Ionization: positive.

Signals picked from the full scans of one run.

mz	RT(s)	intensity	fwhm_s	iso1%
641.297	990	5.8e1	4	-
685.290	990	3.7e1	5	-
656.538	990	1.1e2	3	-
661.495	990	4.0e1	5	-
637.292	992	7.9e1	8	-
612.507	993	1.0e2	5	-
613.501	993	7.5e1	6	-
573.439	993	3.5e1	3	-
762.518	993	8.1e1	5	51
716.570	993	4.3e1	3	-
653.291	994	7.9e1	6	-
144.984	994	6.0e1	37	-
583.431	994	5.9e1	5	-
583.440	994	7.1e1	4	-
346.252	994	7.1e1	9	-
445.320	994	6.8e1	3	-
568.478	994	6.5e1	4	-
524.453	995	6.4e1	3	33
435.148	996	6.4e1	8	-
611.463	996	4.8e1	4	-
529.401	996	4.4e1	8	-
142.099	997	4.9e1	15	-
814.572	997	9.7e1	3	42
480.422	997	3.6e1	6	-
750.520	1000	1.5e2	4	60
571.439	1000	1.3e2	4	-
377.218	1000	1.1e2	5	37
651.287	1000	5.4e1	18	-
261.148	1000	4.2e1	5	-
771.455	1000	3.8e1	4	-
167.033	1000	9.0e1	4	14
755.480	1000	4.9e1	4	69
102.075	1001	7.8e1	17	-
840.586	1001	3.7e1	5	-
129.055	1002	5.6e1	5	-
142.097	1005	5.0e1	20	-
106.908	1007	9.9e1	36	-
392.290	1007	7.5e1	8	-
102.076	1008	8.3e1	11	-
108.908	1008	9.4e1	36	-
621.273	1008	6.3e1	12	-
188.959	1009	3.8e1	20	-
190.962	1009	3.8e1	11	-
743.480	1013	5.0e1	4	51
559.439	1013	1.4e2	4	41
740.526	1013	3.6e1	2	-
589.486	1014	6.7e1	5	-
610.198	1015	6.9e1	2	-
611.190	1015	5.2e1	3	-
612.189	1015	3.5e1	4	-
720.429	1015	7.4e1	4	-
698.452	1016	1.4e2	3	-
740.487	1016	3.5e1	3	-
541.392	1016	1.3e2	2	44
501.356	1016	1.2e2	3	-
786.470	1016	1.2e2	9	-
605.373	1016	4.6e1	7	-
588.462	1017	1.3e2	8	-
831.573	1017	1.1e2	6	50
747.505	1017	9.6e1	8	45
461.324	1017	9.5e1	2	-
779.553	1017	6.1e1	2	37
729.496	1017	1.2e2	7	44
847.575	1017	1.0e2	6	-
583.442	1017	5.8e1	3	-
337.272	1017	5.6e1	6	-
827.549	1018	5.7e1	6	-
835.578	1018	5.2e1	5	-
836.559	1018	3.6e1	7	44
848.588	1018	1.2e2	4	51
826.557	1019	9.7e1	6	-
834.578	1019	1.1e2	4	-
469.284	1019	5.1e1	5	-
475.343	1019	4.8e1	7	-
1084.848	1020	7.6e1	4	69
515.372	1020	6.1e1	7	43
233.189	1020	6.1e1	5	-
583.436	1020	5.2e1	4	47
729.505	1020	1.1e2	5	-
778.550	1020	8.5e1	8	53
787.471	1020	5.2e1	4	-
489.355	1020	3.8e1	5	-
621.278	1021	5.4e1	15	-
1085.849	1021	5.1e1	5	-
541.391	1021	1.4e2	6	41
501.361	1021	1.4e2	7	-
461.328	1021	1.1e2	5	38
321.315	1021	5.4e1	4	-
685.437	1021	3.7e1	6	59
810.544	1022	9.4e1	5	42
699.449	1022	5.6e1	4	-
743.444	1022	4.5e1	5	-
663.410	1022	4.3e1	3	-
645.409	1022	4.3e1	7	-
698.454	1022	1.4e2	4	-
720.416	1022	7.6e1	5	-
703.425	1022	5.5e1	5	-
800.493	1022	3.9e1	3	-
952.609	1023	1.3e2	4	59
658.420	1023	9.4e1	4	36
645.400	1023	4.1e1	8	-
610.185	1023	6.2e1	5	49
888.545	1025	3.9e1	3	-
188.961	1026	3.4e1	8	-
569.425	1027	7.9e1	14	-
980.641	1027	5.8e1	4	62
639.282	1027	4.5e1	3	-
848.504	1027	6.8e1	3	-
757.528	1027	3.8e1	9	-
929.588	1028	6.1e1	10	-
596.476	1028	4.7e1	10	-
609.300	1028	8.9e1	14	-
336.262	1028	7.8e1	10	-
149.022	1028	4.7e1	9	-
651.279	1028	3.4e1	17	-
975.554	1029	1.2e2	14	70
853.426	1029	9.5e1	8	50
1043.491	1029	7.7e1	8	62
1045.506	1029	7.3e1	19	60
142.098	1029	6.6e1	15	-
982.661	1029	4.6e1	7	-
651.293	1029	4.3e1	7	44
933.538	1029	4.2e1	15	49
622.278	1029	3.5e1	6	-
391.282	1029	1.2e2	7	-
111.118	1029	1.0e2	4	-
429.373	1029	6.9e1	4	-
445.365	1029	6.6e1	4	-
267.267	1029	6.6e1	5	-
371.313	1029	6.3e1	5	-
621.267	1029	5.4e1	7	-
324.327	1029	5.1e1	3	-
125.133	1029	4.9e1	3	-
307.233	1029	4.1e1	8	-
856.414	1029	3.7e1	5	-
391.286	1030	1.2e2	9	27
595.474	1030	1.1e2	13	52
291.301	1030	5.4e1	3	-
559.614	1030	5.1e1	2	-
961.583	1030	4.6e1	14	-
249.259	1030	3.9e1	3	-
529.393	1031	6.8e1	12	-
757.536	1031	3.7e1	9	-
976.561	1031	6.9e1	15	-
190.963	1032	4.5e1	6	-
517.306	1033	6.1e1	5	-
188.959	1034	5.5e1	12	-
103.958	1035	4.9e1	8	-
234.961	1035	4.3e1	6	-
770.591	1035	4.0e1	5	-
108.907	1036	1.0e2	47	-
929.578	1036	7.3e1	13	-
327.251	1037	5.4e1	5	-
1043.486	1037	4.8e1	3	-
888.540	1038	8.3e1	18	42
190.960	1039	4.6e1	30	-
570.432	1039	4.6e1	17	53
569.422	1040	6.5e1	5	-
106.908	1041	1.1e2	47	-
234.966	1041	3.8e1	13	-
1043.503	1042	3.6e1	6	-
928.575	1042	1.2e2	19	-
848.507	1042	8.8e1	19	-
663.455	1042	6.6e1	6	-
606.289	1043	8.2e1	7	-
765.549	1043	4.9e1	9	-
889.535	1043	4.6e1	7	51
664.466	1043	3.6e1	8	-
933.529	1043	3.4e1	4	-
740.530	1044	5.4e1	3	53
234.963	1044	5.0e1	4	-
849.513	1044	5.0e1	19	-
816.640	1045	3.8e1	4	-
102.092	1045	3.4e1	5	-
700.463	1046	6.8e1	4	-
857.425	1046	1.4e2	4	-
855.423	1046	1.4e2	4	-
740.501	1046	9.6e1	4	-
698.453	1046	9.1e1	4	52
501.356	1046	6.2e1	4	-
463.337	1046	5.9e1	4	-
503.374	1047	6.7e1	7	38
660.431	1047	5.8e1	3	53
543.407	1047	5.4e1	5	37
720.417	1047	5.3e1	3	-
722.440	1047	5.3e1	4	-
762.472	1047	3.5e1	4	-
795.588	1047	4.3e1	3	-
658.424	1047	4.3e1	6	50
591.506	1047	3.6e1	4	-
337.274	1048	1.0e2	5	-
307.225	1048	7.2e1	3	-
728.597	1048	4.7e1	3	-
748.454	1049	6.3e1	6	-
684.568	1049	3.7e1	5	-
633.406	1049	5.7e1	4	-
859.605	1049	5.2e1	4	-
854.578	1049	3.6e1	3	-
836.592	1049	3.6e1	6	-
529.392	1050	1.3e2	6	41
757.529	1050	7.1e1	4	50
806.580	1050	5.5e1	5	-
713.467	1050	4.7e1	4	-
714.475	1050	3.6e1	4	-
799.544	1050	3.4e1	6	-
489.357	1050	1.3e2	7	31
775.540	1050	5.7e1	4	46
673.441	1050	4.4e1	5	-
640.540	1050	3.4e1	4	-
570.431	1051	6.6e1	5	44
633.397	1051	5.0e1	5	-
726.482	1051	1.2e2	6	49
686.450	1051	9.1e1	6	44
597.503	1051	3.7e1	4	-
828.519	1052	5.3e1	6	54
234.964	1053	4.3e1	6	-
849.512	1053	4.3e1	11	-
888.549	1053	5.4e1	4	-
188.960	1054	3.6e1	9	-
929.578	1055	5.0e1	16	-
182.190	1055	9.5e1	4	-
144.984	1056	1.3e2	12	-
103.957	1056	9.5e1	10	-
888.535	1056	6.0e1	2	53
146.981	1056	5.4e1	9	-
105.956	1056	5.0e1	5	-
342.262	1056	6.9e1	10	22
928.576	1058	8.6e1	11	-
606.289	1059	8.6e1	15	-
975.550	1059	4.0e1	6	-
102.091	1059	9.8e1	9	-
888.538	1061	7.1e1	9	-
335.261	1061	6.1e1	7	-
529.391	1061	5.1e1	8	-
430.373	1062	5.7e1	6	39
430.381	1063	8.7e1	6	26
489.348	1063	4.5e1	6	-
822.463	1063	3.9e1	11	41
188.959	1063	3.6e1	9	-
236.965	1063	3.4e1	5	-
234.966	1067	3.5e1	7	-
684.212	1067	5.1e1	4	-
728.523	1069	1.4e2	4	-
595.473	1069	1.3e2	3	-
395.738	1069	1.0e2	3	-
714.505	1069	9.2e1	3	-
482.822	1069	6.3e1	7	-
525.209	1069	1.4e2	2	-
135.974	1069	1.3e2	3	-
111.522	1069	1.2e2	4	-
869.458	1069	1.2e2	4	-
484.228	1069	1.2e2	3	-
800.422	1069	1.1e2	4	-
898.452	1069	1.1e2	3	-
797.535	1069	8.9e1	4	-
771.528	1069	8.6e1	4	-
113.018	1069	8.5e1	4	-
544.707	1069	8.0e1	2	-
119.962	1070	1.2e2	3	-
102.509	1070	8.9e1	4	-
105.960	1070	8.2e1	5	-
276.898	1070	8.1e1	2	-
485.243	1070	8.1e1	3	-
268.889	1070	6.8e1	4	-
886.502	1070	5.2e1	3	-
244.893	1070	5.2e1	3	-
118.964	1070	8.5e1	4	-
112.971	1070	7.6e1	4	-
285.908	1070	5.7e1	3	-
155.971	1071	1.1e2	8	-
153.962	1071	1.1e2	6	-
146.982	1071	1.0e2	6	-
238.896	1071	5.5e1	3	-
496.248	1071	1.4e2	5	-
126.971	1071	1.1e2	9	-
110.978	1071	9.3e1	7	-
124.962	1071	9.1e1	8	-
195.995	1071	8.7e1	6	-
239.898	1072	4.1e1	6	-
165.986	1072	3.6e1	5	-
149.991	1072	8.8e1	10	-
1027.468	1072	4.9e1	2	-
281.856	1073	6.0e1	4	-
296.869	1073	5.5e1	4	-
137.925	1073	4.6e1	2	-
101.073	1073	3.5e1	5	-
277.860	1073	6.8e1	4	-
110.951	1073	5.4e1	5	-
201.979	1074	7.0e1	4	-
279.858	1074	6.3e1	8	-
110.956	1074	6.0e1	9	-
294.865	1074	4.3e1	3	-
267.894	1074	6.8e1	3	-
105.958	1074	4.6e1	5	-
291.886	1075	4.9e1	11	-
241.886	1075	6.4e1	10	-
225.889	1075	5.1e1	7	-
226.891	1075	4.0e1	6	-
110.019	1076	1.1e2	12	-
271.894	1076	7.1e1	6	-
185.990	1076	3.7e1	6	-
263.869	1077	1.0e2	14	-
272.895	1077	5.3e1	4	-
330.795	1077	5.1e1	8	-
122.968	1077	4.9e1	13	-
265.870	1077	4.2e1	7	-
112.959	1077	1.3e2	16	-
306.887	1078	6.4e1	13	-
270.879	1078	4.7e1	5	-
254.883	1078	4.4e1	6	-
267.889	1078	3.8e1	4	-
383.836	1078	3.7e1	5	-
281.852	1078	3.4e1	5	-
363.791	1079	1.1e2	12	-
303.878	1079	7.1e1	4	-
131.976	1079	5.0e1	8	-
365.795	1079	4.3e1	5	-
264.875	1079	3.7e1	6	-
147.937	1080	9.3e1	24	-
404.773	1080	5.7e1	3	-
480.696	1080	5.6e1	3	-
318.795	1080	5.5e1	5	-
289.888	1080	7.7e1	20	-
409.774	1080	4.9e1	7	-
139.964	1081	1.4e2	42	-
298.868	1081	8.7e1	5	-
289.884	1081	7.5e1	5	-
299.882	1081	5.1e1	5	-
247.867	1081	6.2e1	7	-
285.891	1081	6.0e1	6	-
288.890	1081	5.9e1	6	-
277.860	1081	5.7e1	4	-
126.967	1081	5.3e1	4	-
447.763	1081	4.4e1	4	-
136.462	1081	3.5e1	14	-
479.700	1082	4.8e1	5	-
300.875	1082	1.2e2	6	-
385.836	1082	4.7e1	7	-
600.626	1082	4.4e1	5	-
475.695	1082	3.4e1	7	-
493.724	1082	3.4e1	6	-
159.969	1083	1.3e2	45	-
253.856	1083	1.1e2	15	-
404.766	1083	6.6e1	4	-
303.874	1083	6.0e1	5	-
260.882	1083	4.7e1	3	-
250.858	1083	4.3e1	5	-
499.687	1083	4.3e1	4	-
445.758	1083	3.6e1	4	-
114.280	1083	3.4e1	8	-
261.859	1083	1.1e2	15	-
408.785	1083	9.0e1	12	-
244.870	1083	8.0e1	14	-
405.754	1083	7.5e1	10	-
147.934	1083	7.1e1	6	-
297.875	1083	5.2e1	5	-
453.779	1083	4.7e1	7	-
395.756	1083	3.9e1	9	-
474.694	1083	3.7e1	5	-
519.677	1083	3.7e1	5	-
518.680	1083	3.6e1	4	-
737.529	1083	3.5e1	6	-
256.857	1084	1.4e2	4	-
294.873	1084	6.5e1	12	-
131.976	1084	6.0e1	13	-
299.879	1084	5.6e1	6	-
247.862	1084	5.3e1	3	-
302.865	1084	8.9e1	8	-
403.753	1084	8.3e1	3	-
407.754	1084	5.3e1	8	-
379.839	1084	4.4e1	7	-
291.880	1084	4.1e1	8	-
401.748	1085	6.7e1	7	-
547.652	1085	5.7e1	4	-
400.752	1085	5.4e1	15	-
544.662	1085	5.0e1	5	-
442.763	1085	4.8e1	6	-
255.855	1085	8.5e1	24	-
156.974	1085	8.0e1	5	-
402.752	1085	6.6e1	17	-
378.836	1085	5.4e1	5	-
685.573	1085	3.8e1	6	-
546.658	1086	5.0e1	8	-
288.886	1086	3.8e1	3	-
541.652	1086	3.7e1	9	-
474.686	1086	4.2e1	3	-
275.878	1086	3.6e1	6	-
256.855	1087	1.3e2	13	-
178.992	1087	4.6e1	16	-
343.815	1087	3.6e1	4	-
265.865	1087	3.4e1	4	-
149.935	1087	7.9e1	4	-
248.862	1087	6.7e1	9	-
399.750	1087	6.3e1	23	-
297.880	1087	6.1e1	4	-
483.721	1087	4.8e1	4	-
519.685	1087	4.3e1	6	-
133.976	1087	4.1e1	14	-
155.003	1087	3.5e1	9	-
443.761	1088	6.1e1	7	-
